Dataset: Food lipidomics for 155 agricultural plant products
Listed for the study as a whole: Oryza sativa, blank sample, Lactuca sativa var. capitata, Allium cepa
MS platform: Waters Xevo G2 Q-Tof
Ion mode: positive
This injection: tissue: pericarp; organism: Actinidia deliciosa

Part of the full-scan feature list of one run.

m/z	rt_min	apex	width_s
190.953	0.95	4.7e2	3
469.335	0.95	6.2e2	2
275.201	0.95	5.5e2	2
149.936	0.96	5.5e2	1
504.373	0.96	3.0e2	1
472.350	0.96	5.1e2	1
182.982	0.96	3.9e2	1
155.976	0.97	4.8e2	1
169.135	0.97	3.6e2	2
149.932	0.98	8.9e2	12
506.375	0.98	6.4e2	1
190.957	0.98	4.7e2	3
467.305	0.98	3.2e2	1
197.001	0.98	2.9e2	2
277.180	0.98	3.2e2	4
407.330	0.98	3.0e2	1
221.116	0.99	9.3e2	3
171.147	0.99	7.0e2	5
507.388	0.99	3.7e2	2
506.386	0.99	5.3e2	2
294.205	1.00	6.8e2	4
469.324	1.00	4.3e2	2
111.092	1.00	3.5e2	3
473.358	1.01	3.0e2	3
506.376	1.02	7.6e2	2
190.962	1.02	3.9e2	1
453.336	1.02	1.0e3	7
520.405	1.02	2.8e2	2
425.335	1.03	3.8e2	4
454.333	1.03	3.5e2	4
182.981	1.03	3.4e2	2
295.220	1.03	3.0e2	4
203.104	1.04	4.9e2	2
490.359	1.04	4.2e2	3
493.277	1.05	6.0e2	3
149.020	1.05	3.4e2	3
616.450	1.05	3.0e2	4
170.128	1.06	6.3e2	1
190.958	1.06	5.0e2	2
572.420	1.07	3.2e2	4
295.206	1.08	2.9e2	3
506.389	1.08	5.7e2	2
487.343	1.09	5.5e2	6
453.331	1.09	1.0e3	3
506.381	1.09	7.0e2	3
170.125	1.09	4.0e2	2
271.203	1.09	3.6e2	2
171.149	1.10	6.4e2	6
528.401	1.10	3.2e2	3
147.923	1.10	5.5e2	2
472.341	1.10	4.2e2	3
507.374	1.10	4.2e2	2
507.383	1.11	4.5e2	3
190.956	1.11	5.0e2	3
511.337	1.11	3.4e2	4
144.982	1.12	3.1e2	4
478.341	1.12	3.0e2	2
473.346	1.12	7.2e2	2
572.438	1.13	4.3e2	5
196.998	1.14	3.4e2	2
169.134	1.14	3.3e2	1
301.211	1.14	3.2e2	4
182.985	1.14	3.2e2	3
489.343	1.14	3.5e2	3
139.127	1.14	3.1e2	2
149.025	1.15	3.8e2	5
391.291	1.15	3.1e2	2
183.150	1.15	3.5e2	2
147.928	1.16	7.2e2	2
190.960	1.16	3.9e2	3
111.094	1.17	2.9e2	2
806.607	1.18	2.9e2	2
149.021	1.19	4.2e2	1
275.194	1.19	3.6e2	2
586.451	1.19	3.4e2	1
718.524	1.20	5.6e2	5
129.098	1.20	3.2e2	3
487.335	1.20	2.9e2	5
763.554	1.20	2.9e2	1
586.440	1.21	5.7e2	2
391.279	1.22	4.9e2	1
299.221	1.22	4.8e2	1
147.932	1.22	9.2e2	4
170.125	1.22	5.8e2	2
834.564	1.22	3.6e2	2
528.404	1.22	3.2e2	2
207.159	1.23	3.0e2	2
188.958	1.24	6.2e2	2
572.418	1.24	3.7e2	3
200.205	1.24	3.4e2	2
718.541	1.24	4.5e2	3
144.982	1.24	4.3e2	2
197.000	1.24	4.2e2	4
169.134	1.24	3.9e2	4
820.570	1.24	3.6e2	2
864.622	1.25	5.1e2	2
674.507	1.25	5.4e2	4
762.547	1.25	3.9e2	4
718.506	1.25	3.6e2	3
440.360	1.25	3.2e2	3
